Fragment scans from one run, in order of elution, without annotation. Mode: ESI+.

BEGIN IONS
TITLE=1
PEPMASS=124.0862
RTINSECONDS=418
124.0841 100
123.0763 15
124.0367 14
124.2380 5
END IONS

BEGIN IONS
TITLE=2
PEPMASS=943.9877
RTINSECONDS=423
943.9748 100
528.2173 25
458.9045 21
380.0269 16
403.8338 12
836.4760 10
432.9086 10
288.9399 9
559.2480 9
808.9028 9
220.1411 9
892.6535 8
396.2753 7
377.8553 6
END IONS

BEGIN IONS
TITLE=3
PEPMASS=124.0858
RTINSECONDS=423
124.0870 100
123.0790 10
124.3597 5
END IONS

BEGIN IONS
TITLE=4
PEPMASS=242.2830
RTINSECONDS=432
242.2818 100
149.9773 16
END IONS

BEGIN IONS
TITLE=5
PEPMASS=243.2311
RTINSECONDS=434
243.2292 100
117.0888 5
END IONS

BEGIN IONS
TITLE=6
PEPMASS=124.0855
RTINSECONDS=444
124.0817 100
123.0890 40
124.0347 29
124.4602 4
END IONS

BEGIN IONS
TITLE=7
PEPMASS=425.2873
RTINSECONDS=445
425.2887 100
367.2936 8
423.2477 6
388.1185 5
172.1321 5
423.1284 4
END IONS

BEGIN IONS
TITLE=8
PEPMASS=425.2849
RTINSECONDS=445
425.2854 100
145.0008 4
175.0296 3
231.1169 3
199.0777 3
367.2732 3
252.8342 2
355.0176 2
423.2426 2
249.9790 1
END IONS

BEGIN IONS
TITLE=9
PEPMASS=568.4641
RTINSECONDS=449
568.4576 100
368.3448 59
311.2899 26
302.0176 15
331.1173 15
357.1974 14
315.0466 13
394.3326 13
310.2878 12
369.3530 11
303.7732 11
203.0621 10
367.3671 10
313.0051 9
370.3537 9
405.8971 8
566.3810 8
369.3239 6
END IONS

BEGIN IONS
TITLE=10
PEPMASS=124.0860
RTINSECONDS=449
124.0860 100
124.0379 12
END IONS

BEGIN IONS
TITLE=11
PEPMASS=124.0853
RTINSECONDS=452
124.0848 100
107.0527 6
113.9696 5
END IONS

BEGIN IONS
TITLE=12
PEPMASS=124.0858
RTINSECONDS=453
124.0869 100
124.0360 13
124.4825 3
END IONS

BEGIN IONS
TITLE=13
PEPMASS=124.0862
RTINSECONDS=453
124.0852 100
107.0610 12
END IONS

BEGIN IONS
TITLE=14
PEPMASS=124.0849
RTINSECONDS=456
124.0861 100
124.0105 2
END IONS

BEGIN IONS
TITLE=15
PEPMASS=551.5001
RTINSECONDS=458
551.5004 100
218.0529 30
180.0784 24
356.1560 23
391.3463 21
291.1515 20
353.2543 18
371.2206 17
549.2407 15
341.8165 15
482.9774 15
516.7610 15
379.1812 12
END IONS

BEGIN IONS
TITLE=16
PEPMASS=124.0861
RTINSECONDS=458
124.0867 100
83.0830 16
END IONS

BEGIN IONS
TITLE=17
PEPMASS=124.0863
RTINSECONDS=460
124.0859 100
123.0941 11
123.0804 10
124.0341 5
END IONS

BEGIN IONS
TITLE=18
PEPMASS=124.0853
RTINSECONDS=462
124.0857 100
115.9631 5
END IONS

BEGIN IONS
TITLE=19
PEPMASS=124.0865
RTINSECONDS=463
124.0857 100
123.0896 7
END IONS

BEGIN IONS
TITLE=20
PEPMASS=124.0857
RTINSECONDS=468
124.0848 100
84.9408 3
END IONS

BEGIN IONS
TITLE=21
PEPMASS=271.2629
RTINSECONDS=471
271.2632 100
102.0602 12
200.1701 12
153.1300 10
172.0948 9
167.1094 8
135.0037 6
134.0419 4
END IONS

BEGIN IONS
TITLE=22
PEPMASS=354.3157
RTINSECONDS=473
331.2986 100
354.3148 84
332.3092 34
243.2003 24
117.0751 24
113.0766 18
104.1406 16
331.2592 16
352.1652 15
218.0829 14
295.2784 14
183.0378 13
216.8271 13
349.3111 13
313.2937 11
315.2834 5
END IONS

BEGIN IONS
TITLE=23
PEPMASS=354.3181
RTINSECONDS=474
354.3158 100
331.2992 51
332.3064 19
209.0709 17
349.3267 14
95.0186 14
307.1385 11
313.2827 10
253.2833 9
340.9787 6
333.2511 5
332.2574 3
END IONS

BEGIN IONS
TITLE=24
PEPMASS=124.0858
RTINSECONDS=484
124.0859 100
84.0495 4
END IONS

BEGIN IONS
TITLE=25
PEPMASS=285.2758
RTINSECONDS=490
285.2734 100
110.0594 9
248.2451 8
103.0776 7
121.0967 5
266.1713 4
END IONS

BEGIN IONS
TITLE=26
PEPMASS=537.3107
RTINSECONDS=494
537.3044 100
184.8961 13
349.1471 13
380.0950 9
237.1131 8
282.2807 7
414.0386 6
372.9334 4
END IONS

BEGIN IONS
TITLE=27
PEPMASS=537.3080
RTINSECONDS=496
537.3088 100
371.8904 7
281.3042 7
123.1166 7
298.1089 6
370.9592 6
282.2951 6
313.9759 6
462.7149 6
473.2768 5
535.5127 5
118.0947 3
495.9800 3
END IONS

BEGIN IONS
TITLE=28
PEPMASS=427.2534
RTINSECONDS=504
427.2497 100
213.0046 30
197.0117 23
180.0038 22
228.9968 21
279.0807 20
110.0940 17
214.9802 17
125.0989 17
283.0757 16
265.0830 16
282.0661 15
232.9983 14
297.0534 14
210.9878 13
280.0855 13
386.7409 12
216.9763 11
END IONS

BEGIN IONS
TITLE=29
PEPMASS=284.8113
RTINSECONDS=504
109.0993 100
126.1023 97
98.0969 92
283.1866 82
216.9219 54
END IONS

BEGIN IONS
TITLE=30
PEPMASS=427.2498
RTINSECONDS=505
427.2498 100
197.0081 31
109.0999 28
194.9974 25
263.0619 19
213.0072 19
196.9808 17
234.9772 16
281.0771 16
211.9920 15
266.0777 11
264.8497 11
297.0677 9
346.1788 9
210.9872 9
279.0820 9
164.9759 8
265.0764 7
END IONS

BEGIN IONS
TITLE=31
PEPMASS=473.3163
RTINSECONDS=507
361.1885 100
305.1280 64
471.3259 39
362.1948 29
417.2558 28
249.0733 27
306.1275 27
361.1199 25
250.0683 19
363.1945 12
302.8095 11
144.9237 11
426.7228 10
284.8124 10
418.2527 9
470.1852 5
425.6989 5
314.1862 4
END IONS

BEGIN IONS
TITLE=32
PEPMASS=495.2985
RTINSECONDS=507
495.2985 100
179.0622 5
206.8996 5
330.7891 5
492.5442 4
330.9117 4
411.0678 4
351.3678 3
284.8117 3
493.2394 2
END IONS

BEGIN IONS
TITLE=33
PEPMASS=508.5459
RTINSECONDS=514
508.5462 100
258.9427 12
384.7720 11
489.2957 11
346.7883 11
346.7479 9
506.3351 8
340.8060 8
293.1047 8
337.2231 7
505.2610 7
294.1864 5
END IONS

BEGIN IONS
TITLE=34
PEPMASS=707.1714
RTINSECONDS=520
707.1676 100
537.4985 18
204.1315 14
357.0764 12
349.2689 11
536.8769 11
649.9658 10
672.0177 10
704.3495 10
203.1236 9
356.0614 9
184.8893 9
382.2862 9
185.8881 8
373.0504 8
547.4835 8
299.0595 8
551.4933 8
END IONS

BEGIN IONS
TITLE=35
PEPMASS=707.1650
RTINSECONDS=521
707.1684 100
87.0443 24
537.4857 21
117.0832 18
206.8843 8
175.1309 7
447.7389 7
538.4796 7
645.6525 6
429.0930 6
592.5875 6
357.0710 6
537.4451 6
538.4424 5
631.3544 5
560.5112 5
705.3980 5
392.1169 5
END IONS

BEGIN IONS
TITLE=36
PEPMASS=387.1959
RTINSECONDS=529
387.1958 100
219.0927 13
385.2699 12
385.2458 11
341.1483 9
184.8920 9
283.1541 8
341.1795 7
339.3475 6
339.8700 5
END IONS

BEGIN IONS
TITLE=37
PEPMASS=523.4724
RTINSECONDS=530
523.4700 100
307.1433 16
491.2703 15
111.1202 14
126.1366 13
353.2589 10
109.1000 9
404.9444 9
464.0172 6
329.2139 4
END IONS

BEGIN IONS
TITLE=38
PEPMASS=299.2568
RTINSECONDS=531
299.2525 100
111.1124 14
125.1261 10
282.2748 7
END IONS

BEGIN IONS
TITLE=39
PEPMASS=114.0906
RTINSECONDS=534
114.0883 100
113.0705 18
114.5097 4
END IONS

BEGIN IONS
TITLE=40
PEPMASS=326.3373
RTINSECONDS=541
326.3418 100
129.9871 16
279.9048 15
98.9825 14
175.1475 12
281.9640 11
126.1263 6
261.0722 5
296.9699 4
END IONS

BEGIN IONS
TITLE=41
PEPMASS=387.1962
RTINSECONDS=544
387.1985 100
385.2491 36
308.0297 26
349.2888 17
339.3443 10
END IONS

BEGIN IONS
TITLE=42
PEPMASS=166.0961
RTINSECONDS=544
166.0938 100
106.0643 17
124.0849 15
80.9507 11
125.0760 11
END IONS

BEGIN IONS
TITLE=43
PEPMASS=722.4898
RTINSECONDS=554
663.4521 100
664.4606 62
551.3253 48
495.2578 38
607.4073 36
439.2072 34
552.3320 31
685.4286 29
327.0793 28
496.2716 26
383.1375 24
551.4965 19
440.2045 17
552.2930 12
497.2734 9
665.4527 9
469.3203 9
328.0690 8
END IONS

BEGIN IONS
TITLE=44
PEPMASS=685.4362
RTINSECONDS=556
685.4456 100
553.3557 11
157.1175 8
666.4600 8
495.2485 8
117.0903 6
203.0969 6
355.2042 6
317.2060 6
498.2786 5
645.3157 3
END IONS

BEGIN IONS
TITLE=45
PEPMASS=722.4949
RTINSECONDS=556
663.4611 100
664.4601 55
495.2700 49
551.3255 47
607.3861 34
551.5073 26
552.3212 24
439.1973 21
440.2011 19
685.4387 18
384.1436 18
383.1354 16
496.2603 16
328.0799 13
307.0986 12
552.4963 11
157.1178 9
153.0992 9
END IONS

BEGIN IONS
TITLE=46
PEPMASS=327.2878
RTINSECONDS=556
327.2865 100
325.1528 19
123.1087 16
97.0988 16
179.1795 10
270.2510 6
225.1248 5
END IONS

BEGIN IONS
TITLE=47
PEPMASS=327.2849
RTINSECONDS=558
327.2832 100
123.1171 13
109.1027 12
147.1179 12
197.0814 11
283.1475 9
286.9054 9
237.1182 8
272.2664 7
235.2384 5
261.8883 4
END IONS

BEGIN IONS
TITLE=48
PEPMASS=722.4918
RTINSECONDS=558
663.4490 100
664.4525 42
383.1433 40
607.3850 34
439.2036 27
551.3148 24
495.2577 22
440.1997 19
685.4401 19
496.2777 13
552.3168 11
327.0728 10
251.0469 9
551.5205 9
551.4864 8
117.0763 6
175.1292 6
226.1107 6
END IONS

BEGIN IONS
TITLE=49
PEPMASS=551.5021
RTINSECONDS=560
551.5038 100
207.2082 15
111.1185 12
243.2818 11
343.0548 10
496.4891 10
329.3292 10
321.1225 9
335.1482 9
123.1157 7
235.0823 7
303.1212 7
519.5931 7
154.1644 6
351.1765 5
489.4126 5
158.0231 3
521.2077 2
END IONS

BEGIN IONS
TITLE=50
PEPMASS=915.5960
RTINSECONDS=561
915.5952 100
645.3500 29
673.3792 15
405.1341 11
347.0956 9
646.3333 8
195.0102 5
675.3660 4
646.2724 3
299.2397 3
912.5830 3
689.5865 3
911.6183 3
355.2028 2
300.2607 2
245.0563 2
328.2859 2
631.3221 2
END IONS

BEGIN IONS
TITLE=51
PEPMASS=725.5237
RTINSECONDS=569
551.4908 100
685.4390 89
664.4587 51
552.4954 35
551.5322 35
290.8175 34
87.0423 30
722.4789 30
255.1502 29
587.5679 27
384.0878 27
308.1110 26
241.1087 25
329.0742 22
572.4149 21
441.3230 21
365.2571 20
253.2472 19
END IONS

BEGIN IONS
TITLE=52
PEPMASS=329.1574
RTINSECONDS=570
329.1562 100
270.2844 25
281.8887 18
269.9018 15
158.9649 12
181.0607 11
327.1067 10
327.1721 9
191.8961 8
311.0058 3
END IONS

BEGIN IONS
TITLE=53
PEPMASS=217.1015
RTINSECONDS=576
217.1006 100
190.1114 18
215.1263 11
END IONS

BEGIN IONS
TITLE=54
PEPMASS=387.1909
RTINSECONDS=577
241.2235 100
371.2708 93
138.0682 89
184.8600 87
385.2525 77
331.0965 72
174.9876 69
341.2104 66
329.1204 61
339.8421 57
342.1870 51
250.9938 48
364.2517 44
364.9230 30
364.4432 25
END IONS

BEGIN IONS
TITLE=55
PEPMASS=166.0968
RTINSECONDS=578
166.0971 100
125.0683 10
END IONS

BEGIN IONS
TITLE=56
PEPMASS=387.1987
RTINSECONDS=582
387.1947 100
385.2461 19
207.1379 19
381.8382 18
330.1696 11
341.2012 10
343.7292 6
END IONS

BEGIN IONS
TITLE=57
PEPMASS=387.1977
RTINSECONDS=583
387.1949 100
311.1446 26
385.2860 23
284.1535 18
228.8981 17
385.2423 13
338.3450 5
END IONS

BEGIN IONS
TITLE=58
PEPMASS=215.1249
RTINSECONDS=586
215.1234 100
214.2124 13
214.0870 11
END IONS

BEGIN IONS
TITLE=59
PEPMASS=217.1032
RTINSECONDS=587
217.1012 100
216.1532 16
END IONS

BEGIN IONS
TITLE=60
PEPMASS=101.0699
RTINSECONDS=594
101.0706 100
100.0748 11
100.1136 11
101.0316 4
END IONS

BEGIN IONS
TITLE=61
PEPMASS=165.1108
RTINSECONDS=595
165.1131 100
107.0614 18
107.0434 11
111.0891 10
147.0796 9
125.0768 8
151.9816 4
124.0893 4
124.0724 3
END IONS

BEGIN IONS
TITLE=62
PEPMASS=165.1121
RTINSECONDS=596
165.1113 100
148.0867 11
END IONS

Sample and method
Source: Staphylococcus aureus
Mass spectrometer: maXis
Sample: clinical group: atopic dermatitis; material: bacterial isolate extract; extract: ethyl acetate/methanol 50/50, SPE Oasis HLB
Data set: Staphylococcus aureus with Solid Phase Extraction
